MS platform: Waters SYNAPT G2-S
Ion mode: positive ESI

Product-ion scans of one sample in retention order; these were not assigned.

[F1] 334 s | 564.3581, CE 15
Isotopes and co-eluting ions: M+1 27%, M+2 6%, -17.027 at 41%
223.1604/49
265.1675/73
275.9420/61
283.1738/78
327.2003/100
358.9239/56
373.1398/44
506.9156/78
548.3236/63

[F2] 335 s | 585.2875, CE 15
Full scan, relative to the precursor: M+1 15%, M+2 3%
289.8283/6
320.9760/3
367.7462/7
379.8505/5
477.2868/4
535.0024/4
585.2877/100

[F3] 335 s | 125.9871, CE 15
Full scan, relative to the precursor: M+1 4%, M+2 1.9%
100.7985/100

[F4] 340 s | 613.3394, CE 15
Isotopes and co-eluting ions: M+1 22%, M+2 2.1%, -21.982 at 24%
187.9276/2
218.8720/2
234.0317/2
296.0634/3
368.3845/2
390.7187/1
392.2451/2
419.9814/6
485.5536/1
503.3099/1
524.2064/2
525.1401/2
543.9105/1
552.1790/1
567.1622/2
593.4318/2
596.1010/2
613.3378/100

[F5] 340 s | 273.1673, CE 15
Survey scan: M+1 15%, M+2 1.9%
107.0174/12
119.0189/14
128.9831/16
131.0454/10
132.9970/19
145.0359/11
153.0217/50
182.0738/14
185.1100/19
191.0354/14
195.0636/13
197.0571/12
210.0495/11
214.0432/20
215.0709/17
230.0514/13
269.0632/14
273.1682/100

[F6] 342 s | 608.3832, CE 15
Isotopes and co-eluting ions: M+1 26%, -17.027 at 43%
131.0709/42
133.1740/38
232.0611/29
330.9666/100
420.1005/62
421.1805/56
425.0945/33
437.8301/40
493.7945/40
543.0701/56
548.8739/27
555.0226/48
577.0474/33
587.2296/56
591.7899/33

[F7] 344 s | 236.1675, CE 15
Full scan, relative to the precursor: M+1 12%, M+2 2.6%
147.0112/100

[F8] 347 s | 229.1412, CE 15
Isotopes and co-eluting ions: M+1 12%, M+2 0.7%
127.0699/59
151.9760/100
204.7221/100
224.6800/55
229.1391/90

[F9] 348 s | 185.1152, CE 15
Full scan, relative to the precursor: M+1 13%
126.0924/84
130.6809/100
153.0719/48

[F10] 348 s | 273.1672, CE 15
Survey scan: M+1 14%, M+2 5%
105.0528/38
126.8815/29
183.9369/19
194.0954/28
273.1659/100

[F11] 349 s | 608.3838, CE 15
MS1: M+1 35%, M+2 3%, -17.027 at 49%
173.0877/100
244.8056/79
252.8520/56
352.2271/88
410.1891/47
486.2376/56
506.3116/71
506.7725/100
533.2245/79
533.9766/44
549.8496/44
553.9108/59
573.8232/91
608.3898/68

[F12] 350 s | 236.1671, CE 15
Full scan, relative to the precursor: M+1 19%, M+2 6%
104.0712/49
149.9061/82
151.0047/100
155.8941/44
212.1428/41

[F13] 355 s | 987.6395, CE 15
102.0305/45
110.0717/61
130.0887/70
201.0883/49
232.1382/54
263.1264/47
407.3879/54
410.3041/52
454.5057/63
480.2227/57
534.9855/52
611.2661/49
641.8089/46
725.8443/59
747.4656/51
796.4537/59
825.3856/65
837.0233/100

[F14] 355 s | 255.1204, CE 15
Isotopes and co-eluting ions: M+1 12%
123.0832/100
155.6487/59
203.3529/56
223.1838/82
255.1170/52

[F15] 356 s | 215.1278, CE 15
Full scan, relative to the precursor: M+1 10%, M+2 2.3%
108.0932/100

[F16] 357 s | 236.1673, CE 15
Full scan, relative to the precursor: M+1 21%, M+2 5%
131.0567/68
132.9068/80
148.9360/56
150.0409/64
207.0786/100
233.7888/60

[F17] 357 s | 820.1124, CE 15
136.0770/27
232.1427/100
244.1247/28
343.1335/27
359.2386/30
384.0084/28
476.7280/31
522.6810/31
529.7302/39
587.3598/33
592.7950/46
611.8054/28
706.8411/34
714.8550/29
767.3318/47
780.7531/39
803.7736/33
818.4749/58

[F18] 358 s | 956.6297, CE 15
129.1040/46
190.0877/59
205.0946/38
256.0884/69
287.0546/49
330.1678/46
354.1772/100
369.1784/38
513.1097/74
542.3533/64
549.3969/87
580.8095/90
631.2695/54
649.5497/36
659.2839/90
723.6353/56
795.0087/38

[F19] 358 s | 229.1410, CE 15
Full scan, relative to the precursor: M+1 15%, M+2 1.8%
170.0738/100
185.0981/32

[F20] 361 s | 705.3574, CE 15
175.7923/100
251.9930/46
303.6845/41
318.1053/39
465.2107/36
472.2506/43
477.5504/41
486.0978/39
486.8112/35
495.4439/38
497.7422/66
524.4622/54
572.9562/77
577.5618/61
590.7866/51
655.2327/45
673.2791/59
705.3527/69

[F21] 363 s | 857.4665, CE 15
105.9211/43
129.1016/53
132.1037/58
284.1638/55
327.1683/49
424.2170/38
466.2867/47
516.2928/38
526.1819/42
575.2243/72
581.6394/62
666.3017/70
676.8860/75
677.3867/100
700.9122/38
712.4198/40
713.6428/45
841.4879/43

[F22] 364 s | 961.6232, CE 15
231.8842/53
334.6545/44
665.5873/47
719.5623/76
749.2520/33
761.0064/47
799.8832/100

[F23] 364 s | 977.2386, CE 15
176.1204/29
227.0685/22
272.1658/20
309.1445/19
344.1443/22
358.2205/36
370.2264/21
371.2422/32
473.8434/19
545.9919/34
579.8117/32
603.3164/43
619.5655/34
619.8495/30
723.3473/100
723.8495/20
846.7260/59
848.9327/43

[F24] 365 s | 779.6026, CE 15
139.0877/60
141.1051/100
170.0665/87
186.1193/57
237.1261/47
268.1998/60
324.1709/60
351.0548/67
473.3118/63
525.0566/57

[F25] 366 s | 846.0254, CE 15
265.0800/88
704.9265/96
760.7559/100
828.2455/72

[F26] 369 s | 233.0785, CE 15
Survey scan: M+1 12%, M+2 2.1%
120.9911/100
150.9131/33
182.0039/40
217.0749/47

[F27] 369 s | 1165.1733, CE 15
146.0706/50
312.7633/64
345.3748/39
384.3939/52
417.2962/55
421.2014/66
439.6978/100
458.4626/43
480.0501/43
536.2064/41
536.3596/48
539.2464/41
541.5633/88
594.3953/61
655.8172/48
665.3375/41
718.5399/64
786.2110/46

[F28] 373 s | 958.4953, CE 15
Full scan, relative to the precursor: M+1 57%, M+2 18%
124.1113/71
295.1788/71
325.2146/100

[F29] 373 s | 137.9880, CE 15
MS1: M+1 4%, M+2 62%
111.3423/100

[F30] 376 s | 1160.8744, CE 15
119.1456/18
199.1044/17
214.9314/17
227.8826/100
271.2491/26
311.0366/28
378.4146/22
410.8447/33
411.4918/17
437.6833/21
444.2253/17
466.3332/21
537.6599/19
586.5629/19
685.3196/19
706.7216/24
771.8458/23
817.8817/18

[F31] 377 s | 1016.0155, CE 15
216.7466/53
238.1171/73
316.3294/98
414.5027/47
453.6900/43
485.0287/100
498.7804/59
531.2124/75
554.1354/75
555.2951/41
629.6895/63
658.8649/47
675.9384/39
771.4028/49
815.3933/53
826.6981/67
833.7522/65
837.4229/65

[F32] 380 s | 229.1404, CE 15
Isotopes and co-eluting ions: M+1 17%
125.0635/90
174.0918/100
201.0462/65
229.1414/48

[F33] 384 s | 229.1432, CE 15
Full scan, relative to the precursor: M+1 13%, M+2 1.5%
108.0464/100
139.0431/41
147.9377/78
188.5393/44

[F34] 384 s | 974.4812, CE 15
132.0498/25
188.1033/34
210.1595/74
223.1087/29
353.1997/27
397.0492/51
517.2625/29
542.2510/25
699.8199/37
707.0288/100
778.7158/45
791.1196/30
801.8676/26
805.3668/29
827.4473/26
836.4891/31
841.7401/36
846.1046/29

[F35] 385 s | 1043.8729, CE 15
129.1017/38
136.0763/66
438.7392/32
453.2646/49
611.7578/37
635.3550/38
686.4860/53
762.4753/38
778.3691/100
783.1692/55
786.2427/52
810.9153/38
812.3059/33
817.9963/40
825.3846/34
826.5797/33
835.4091/39
839.4141/54

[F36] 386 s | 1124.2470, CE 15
120.0833/92
290.1145/46
302.1120/49
370.1861/36
455.1996/44
459.1840/42
488.1859/36
574.2441/37
596.8394/44
603.8264/44
622.3933/74
758.7657/55
803.9156/40
812.8077/38
814.9548/58
817.3527/44
817.6019/100
817.9235/40

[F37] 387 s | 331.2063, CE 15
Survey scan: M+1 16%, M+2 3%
125.0538/4
135.0131/8
147.0492/5
153.0207/2
153.0257/13
157.9171/7
166.8874/6
191.0418/5
199.8309/5
209.0460/6
209.0513/12
225.0258/5
227.0560/4
238.0765/4
245.0734/8
331.2075/100

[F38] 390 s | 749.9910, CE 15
110.0715/100
120.0809/31
129.1018/68
136.0758/17
136.0881/15
185.1647/22
195.0896/17
235.1193/29
637.3448/16
654.3538/17
656.3660/15
702.3756/19
733.1791/17
735.9840/16
742.8447/36
742.9557/52
743.0723/43
748.2346/22

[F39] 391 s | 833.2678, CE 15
110.0717/23
120.0811/11
129.1030/14
136.0759/7
226.1194/8
235.1194/9
553.3074/7
756.4037/6
780.3174/7
801.7756/6
808.8806/7
816.2083/8
827.1325/7
828.9639/6
829.7568/10
831.4755/7
831.7507/8
833.2638/100

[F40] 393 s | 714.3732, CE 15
110.0716/100
120.0818/43
129.1027/79
136.0765/14
167.0956/13
187.0713/13
195.0872/25
209.1046/14
226.1171/14
235.1185/19
248.1128/13
251.1487/14
254.1497/13
654.3575/25
656.8696/15
660.3591/14
702.5818/15
712.8083/30

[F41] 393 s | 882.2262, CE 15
110.0716/100
120.0806/72
129.1027/72
195.0854/25
640.5659/24
654.3522/36
736.3748/27
767.4365/29
784.5921/25
785.4030/31
816.4067/24
826.2310/24
834.1552/36
836.0771/26
841.6550/25
845.1120/25
848.7183/24
849.7930/32

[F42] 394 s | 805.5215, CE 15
110.0723/98
120.0797/42
129.1031/100
175.1177/37
223.1557/34
328.1495/36
540.0340/39
556.0724/48
654.3572/47
701.3569/49
710.2762/54
732.5927/34
749.4296/39
756.4202/54
777.2207/55
794.7399/38
800.3071/34
803.5244/34

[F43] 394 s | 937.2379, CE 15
110.0713/100
120.0815/61
129.1026/46
195.0885/41
235.1169/64
699.3499/44
767.4386/38
773.4140/36
775.6513/33
801.5710/35
804.4000/34
813.2070/45
815.1957/36
823.8373/43
825.9614/36
828.9000/43
832.3229/34
847.4199/35

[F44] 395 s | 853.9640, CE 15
129.1006/48
187.1442/57
201.1235/48
584.2955/41
751.9791/83
778.7184/100
784.8706/44
798.1841/46
801.3998/73
804.4151/39
808.9020/45
825.4360/43
825.5770/51
831.6837/39
832.8994/48
836.6429/62
845.3278/61
847.0764/71

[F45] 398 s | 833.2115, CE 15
110.0705/23
120.0807/13
129.1019/21
155.0826/14
238.8100/15
654.3516/14
801.1473/12
807.9432/16
815.9154/12
816.2199/12
823.1589/17
823.6921/12
824.4727/13
827.7119/12
830.6436/15
830.9023/12
831.1084/12
833.2024/100

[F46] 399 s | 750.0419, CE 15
110.0722/100
120.0817/58
129.1027/84
175.1209/37
214.8796/28
216.9059/92
226.1178/36
235.1199/33
237.1239/31
527.7984/30
654.3514/30
689.4325/38
693.8066/32
741.1771/38
742.6329/34
742.9579/32
743.4026/47
747.7518/39

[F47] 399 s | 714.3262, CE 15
110.0715/100
120.0806/46
129.1027/43
235.1185/27
237.1264/18
341.2516/40
481.2080/19
527.5343/16
544.8092/17
623.5910/26
625.0568/19
647.3159/17
654.3513/19
690.2593/24
700.1284/20
702.5792/15
702.6900/30
706.1748/18

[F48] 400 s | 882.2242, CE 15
110.0719/100
120.0799/86
605.3268/63
727.6476/98
759.4072/62
781.9150/65
795.1035/60
804.7046/80
821.0106/62
821.6609/89
825.2996/59
829.8694/68
830.0813/91
834.4907/77
843.4472/60
845.5182/58
848.6227/70
848.9791/85

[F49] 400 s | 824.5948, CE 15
110.0723/100
120.0816/45
129.1014/43
627.4575/41
715.7525/49
730.4633/59
777.2773/45
786.2986/92
791.4027/37
792.8478/59
807.4642/63
809.1232/40
810.9737/47
816.3168/66
819.5454/53
821.9805/40
822.3997/60
822.7051/45

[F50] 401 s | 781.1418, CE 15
110.0718/100
120.0820/62
129.1026/73
185.1651/26
265.3043/50
706.9633/23
711.3611/23
722.3247/27
727.6337/25
729.7032/22
731.9454/23
734.8165/23
742.2820/22
748.4278/22
754.3798/30
755.4106/26
758.6277/34
763.0604/26

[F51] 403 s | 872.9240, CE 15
110.0710/100
120.0815/71
129.1026/76
136.0768/44
166.0620/45
646.4761/56
680.3631/47
690.0583/46
700.3485/45
729.1432/65
767.7768/46
797.0644/55
797.0901/82
808.0895/56
832.4443/47
837.7814/51
838.1943/95
847.2763/49

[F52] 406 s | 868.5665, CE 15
110.0717/100
120.0811/62
129.1024/40
156.0769/22
237.1347/67
251.1515/28
581.0716/31
748.4097/28
751.3299/25
758.8958/24
764.7180/25
765.7263/23
774.0950/28
774.4244/26
829.4409/28
838.6132/35
844.4540/24
845.6166/30

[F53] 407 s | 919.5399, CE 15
110.0717/100
120.0810/61
129.1015/70
156.0757/24
209.1043/32
220.1084/27
237.1361/74
350.2178/32
706.1885/24
748.6129/37
751.3316/26
759.3912/27
764.7179/27
765.0623/26
773.7502/25
773.7695/27
774.0984/28
774.4313/59

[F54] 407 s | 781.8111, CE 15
110.0719/98
120.0816/100
129.1026/58
136.0766/36
162.1375/18
237.1339/44
251.1489/22
491.7726/19
580.8192/21
696.8746/18
748.4189/39
749.2087/20
750.8186/22
757.8365/17
764.7233/19
765.0598/26
768.5778/28
773.7655/26

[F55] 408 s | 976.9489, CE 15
110.0716/100
120.0818/54
129.1021/59
136.0767/19
156.0774/20
220.1066/26
237.1368/66
251.1483/33
751.8275/20
758.6416/24
759.1486/32
764.7268/19
768.4238/19
771.2360/19
774.0942/50
783.4130/19
784.4226/21
834.7505/17

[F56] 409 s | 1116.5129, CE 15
110.0713/100
129.1035/79
159.0906/35
237.1336/69
567.8267/39
573.3151/44
574.8076/39
582.6308/35
657.3392/34
686.1189/48
755.7331/39
769.3781/46
799.4460/36
803.1516/62
813.3802/41
816.4059/38
828.6827/39
832.4845/57

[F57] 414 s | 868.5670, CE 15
110.0726/80
120.0820/54
129.1033/81
136.0769/49
237.1341/100
251.1510/48
271.1381/34
773.7576/49
774.0945/42
820.2025/33
822.1127/43
824.0564/34
829.6434/39
832.7582/43
836.2973/39
841.8496/78
845.8591/87
848.4144/34

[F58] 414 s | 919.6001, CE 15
110.0714/100
120.0808/50
129.1025/26
156.0773/20
159.0922/20
237.1351/41
584.2906/23
707.6770/20
719.4160/20
744.8125/23
748.2119/27
748.6189/31
759.1331/22
773.0426/26
781.4081/35
786.2914/19
787.4166/19
804.7469/25

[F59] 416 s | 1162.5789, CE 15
99.9979/50
120.0811/64
258.1458/54
389.8157/46
426.2264/55
426.2372/43
546.6900/45
642.3348/48
668.3282/45
676.3312/42
754.8741/49
772.3748/44
797.4177/44
808.3257/59
810.0629/100
830.4053/54
845.7544/42
846.1164/90

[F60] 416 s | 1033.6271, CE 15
104.9207/48
120.0822/100
141.1029/70
258.1450/67
270.1489/98
327.6631/53
506.2675/52
576.3117/72
585.8007/60
685.3564/49
714.1255/49
740.8815/49
761.2390/53
763.7881/54
793.7481/62
794.4141/50
812.4208/62
844.4456/51

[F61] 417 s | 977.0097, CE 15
110.0723/100
129.1056/20
136.9790/19
237.1374/26
329.1344/25
350.2137/20
682.9719/20
728.5942/29
748.2155/38
749.0219/28
758.9023/19
766.7269/27
774.0873/20
801.2426/25
822.0344/39
832.2579/29
835.4321/30
838.1193/35

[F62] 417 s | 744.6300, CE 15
110.0721/100
120.0811/44
129.1023/27
167.0869/18
213.1604/17
220.1124/17
237.1351/18
539.7924/18
577.6481/17
616.5748/15
642.3610/18
665.3885/14
696.8802/16
697.3751/17
711.8435/17
718.3977/18
728.5984/33
729.0069/25

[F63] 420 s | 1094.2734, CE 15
120.0816/72
141.1019/33
258.1397/34
261.2979/34
296.1994/100
324.2052/38
409.1597/33
549.1946/38
567.1980/67
668.9700/38
729.4065/41
786.8031/36
796.6578/39
802.8015/36
812.4079/38
829.3716/42
837.0883/37
849.2377/41

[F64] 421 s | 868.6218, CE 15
110.0719/100
120.0825/27
153.8597/70
156.0790/44
167.0935/26
320.1895/27
581.0926/34
748.2096/53
776.5771/29
777.1742/31
780.3152/41
793.4998/66
819.1034/26
827.4742/31
828.4492/30
832.4431/44
845.6137/37
845.7758/94

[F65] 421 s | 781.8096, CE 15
110.0709/85
120.0805/83
129.1016/58
159.0919/41
198.0832/44
210.1234/42
457.2523/52
496.6058/57
607.1663/60
703.1376/57
705.7750/48
705.9910/81
710.7505/72
728.5649/100
729.0093/52
753.7141/47
754.6846/77
768.9455/62

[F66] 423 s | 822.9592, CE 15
110.0713/58
120.0824/41
130.0497/36
159.0935/49
708.3961/37
776.3580/78
787.4316/72
791.9965/46
800.3014/45
800.8699/60
803.2595/81
807.4712/100
813.6746/63
815.2567/36
815.6691/37
817.6337/63
818.3263/67
821.2853/36

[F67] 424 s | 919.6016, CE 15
138.0533/54
156.0804/91
220.1068/66
237.1369/65
448.2306/53
467.8378/54
569.2983/73
651.6939/67
652.7518/56
705.5875/58
722.0411/57
740.3847/64
741.0057/68
753.3785/59
808.2701/93
835.1100/58
841.8010/65
848.3047/100

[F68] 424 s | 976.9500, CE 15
126.0554/66
138.0563/100
217.0827/46
553.1396/54
567.7820/57
629.9297/61
702.4261/59
739.4700/80
742.7109/44
748.3433/57
761.1616/54
769.5587/47
771.0846/58
771.4089/47
809.4145/41
828.9271/54
830.4288/49
843.4740/50

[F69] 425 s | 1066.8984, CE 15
110.0731/40
120.0809/78
138.0552/100
168.0703/66
366.1417/79
556.2767/41
569.2849/42
725.2199/36
742.7260/39
744.5615/42
744.8954/39
745.5539/68
745.8918/41
761.3707/59
786.3686/49
793.6373/39
823.2741/50
825.0362/35

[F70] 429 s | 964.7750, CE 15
120.0814/28
129.0048/100
129.1048/27
138.0564/38
366.1392/22
628.6359/19
684.3849/26
732.5508/40
735.6076/25
781.8491/22
795.6245/22
806.0555/32
832.8951/19
833.7842/26
838.8373/28
842.7125/43
843.1666/20
849.7250/21

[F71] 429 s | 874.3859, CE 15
129.1025/71
136.0762/77
730.7256/94
744.6406/80
783.3085/75
791.5692/77
805.7842/76
810.5698/67
812.0001/93
819.6487/67
825.8514/91
835.2548/81
837.3409/67
837.5623/66
843.0300/68
843.6136/71
846.1626/100
847.4254/64

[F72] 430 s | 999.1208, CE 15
120.0820/57
129.1020/39
138.0556/100
159.0909/37
204.0889/34
240.1332/41
586.8802/36
713.7772/36
744.9008/71
757.9122/33
795.2219/59
797.3457/55
798.1821/78
800.8023/37
810.4171/55
837.7269/41
838.7986/75
840.0072/58

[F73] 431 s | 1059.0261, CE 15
120.0820/58
121.0286/35
136.0768/29
138.0556/100
186.0762/33
197.0472/31
290.0892/22
366.1365/38
378.7504/28
639.1983/30
675.8228/30
733.7838/25
779.4341/25
786.7447/38
798.4355/28
798.8325/29
812.7595/22
821.8619/26

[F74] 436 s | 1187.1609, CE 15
120.0516/97
138.0554/100
254.1505/26
257.0962/20
361.1817/22
474.2635/25
492.1882/21
622.7917/24
733.7301/24
798.4354/31
799.2690/24
801.4842/33
803.9882/18
809.7892/20
812.6691/22
827.4811/27
842.3828/25
843.4361/19
